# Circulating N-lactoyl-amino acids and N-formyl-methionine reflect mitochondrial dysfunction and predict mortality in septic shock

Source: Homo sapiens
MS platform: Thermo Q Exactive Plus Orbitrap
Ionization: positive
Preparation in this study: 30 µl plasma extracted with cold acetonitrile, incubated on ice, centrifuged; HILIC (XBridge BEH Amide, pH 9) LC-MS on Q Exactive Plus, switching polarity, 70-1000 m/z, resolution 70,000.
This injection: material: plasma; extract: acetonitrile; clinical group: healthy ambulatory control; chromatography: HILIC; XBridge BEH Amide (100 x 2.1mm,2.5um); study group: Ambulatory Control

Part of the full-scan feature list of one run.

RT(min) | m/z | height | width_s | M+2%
5.35 | 403.009 | 3.7e5 | 4 | -
5.35 | 131.082 | 3.5e5 | 6 | -
5.35 | 93.065 | 3.2e5 | 6 | -
5.35 | 202.068 | 3.1e5 | 12 | -
5.35 | 396.038 | 2.7e5 | 8 | -
5.35 | 138.055 | 2.5e5 | 6 | -
5.35 | 218.081 | 1.7e5 | 6 | -
5.35 | 254.026 | 9.3e4 | 7 | -
5.35 | 571.038 | 8.6e4 | 7 | -
5.35 | 173.056 | 7.6e4 | 6 | -
5.35 | 211.991 | 5.1e4 | 7 | -
5.35 | 397.023 | 4.6e4 | 7 | -
5.35 | 126.066 | 4.6e4 | 11 | -
5.35 | 175.144 | 4.0e4 | 6 | -
5.35 | 177.087 | 2.5e4 | 6 | -
5.37 | 159.076 | 4.2e5 | 6 | -
5.37 | 293.063 | 4.1e5 | 5 | -
5.37 | 245.107 | 4.0e5 | 5 | -
5.37 | 75.055 | 2.0e5 | 19 | -
5.37 | 234.981 | 1.6e5 | 5 | -
5.37 | 125.071 | 1.5e5 | 37 | -
5.37 | 228.973 | 1.5e5 | 5 | -
5.37 | 104.992 | 1.2e5 | 6 | -
5.37 | 97.076 | 8.0e4 | 16 | -
5.37 | 76.076 | 4.5e4 | 9 | -
5.37 | 87.046 | 3.4e4 | 6 | -
5.37 | 168.066 | 3.4e4 | 6 | -
5.37 | 230.186 | 2.9e4 | 6 | -
5.37 | 96.056 | 2.7e4 | 11 | -
5.39 | 219.027 | 6.0e5 | 5 | -
5.39 | 225.047 | 4.8e5 | 5 | -
5.39 | 160.097 | 3.6e5 | 11 | -
5.39 | 147.022 | 1.9e5 | 5 | -
5.39 | 375.098 | 1.4e5 | 8 | -
5.39 | 218.042 | 9.9e4 | 5 | -
5.39 | 456.186 | 6.5e4 | 5 | -
5.39 | 304.061 | 3.6e4 | 5 | -
5.41 | 78.956 | 2.0e5 | 7 | -
5.41 | 178.119 | 1.6e5 | 4 | -
5.41 | 244.947 | 1.4e5 | 6 | -
5.41 | 200.128 | 4.9e4 | 7 | -
5.43 | 158.021 | 6.2e5 | 5 | -
5.43 | 176.128 | 4.1e5 | 6 | -
5.43 | 146.118 | 3.9e5 | 4 | -
5.43 | 414.743 | 3.1e5 | 4 | -
5.43 | 120.966 | 3.0e5 | 8 | -
5.43 | 476.744 | 2.3e5 | 5 | -
5.43 | 370.753 | 2.0e5 | 5 | -
5.43 | 314.845 | 9.3e4 | 19 | -
5.43 | 452.699 | 7.7e4 | 5 | -
5.45 | 184.073 | 4.5e5 | 5 | -
5.45 | 274.909 | 4.0e5 | 14 | -
5.45 | 191.982 | 1.8e5 | 7 | -
5.45 | 242.079 | 1.5e5 | 8 | -
5.45 | 158.040 | 1.3e5 | 12 | -
5.45 | 267.110 | 1.3e5 | 11 | -
5.45 | 268.982 | 9.7e4 | 6 | -
5.45 | 355.012 | 8.6e4 | 7 | -
5.47 | 214.084 | 3.5e5 | 5 | -
5.47 | 356.855 | 2.3e5 | 8 | -
5.47 | 532.806 | 2.2e5 | 13 | -
5.47 | 138.932 | 2.1e5 | 6 | -
5.47 | 706.695 | 1.8e5 | 7 | -
5.47 | 336.852 | 1.8e5 | 14 | -
5.47 | 572.741 | 1.6e5 | 6 | -
5.47 | 510.740 | 1.5e5 | 14 | -
5.47 | 430.793 | 1.5e5 | 13 | -
5.47 | 232.073 | 1.3e5 | 12 | -
5.47 | 169.960 | 1.1e5 | 13 | -
5.47 | 808.648 | 9.5e4 | 10 | -
5.47 | 634.740 | 6.2e4 | 5 | -
5.49 | 472.785 | 6.5e5 | 13 | -
5.49 | 318.878 | 6.1e5 | 10 | 28
5.49 | 530.826 | 5.9e5 | 13 | -
5.49 | 414.897 | 5.8e5 | 9 | -
5.49 | 112.896 | 5.5e5 | 15 | -
5.49 | 532.844 | 5.0e5 | 9 | -
5.49 | 276.850 | 4.8e5 | 13 | -
5.49 | 220.901 | 4.7e5 | 13 | -
5.49 | 584.814 | 4.3e5 | 10 | -
5.49 | 862.714 | 4.2e5 | 10 | -
5.49 | 428.795 | 4.1e5 | 13 | -
5.49 | 294.879 | 2.7e5 | 13 | -
5.49 | 256.982 | 2.7e5 | 9 | -
5.49 | 532.825 | 2.7e5 | 10 | -
5.49 | 570.761 | 2.7e5 | 13 | -
5.49 | 804.671 | 2.4e5 | 6 | -
5.49 | 526.772 | 2.1e5 | 13 | -
5.49 | 586.812 | 2.1e5 | 10 | -
5.49 | 230.079 | 1.9e5 | 5 | -
5.49 | 416.855 | 1.9e5 | 9 | -
5.49 | 416.894 | 1.9e5 | 9 | -
5.49 | 166.951 | 1.9e5 | 14 | -
5.49 | 766.711 | 1.8e5 | 10 | -
5.49 | 962.685 | 1.8e5 | 8 | -
5.49 | 670.737 | 1.8e5 | 6 | -
5.49 | 632.782 | 1.7e5 | 10 | -
5.49 | 610.850 | 1.7e5 | 8 | -
5.49 | 610.716 | 1.6e5 | 7 | -
5.49 | 572.780 | 1.5e5 | 10 | -
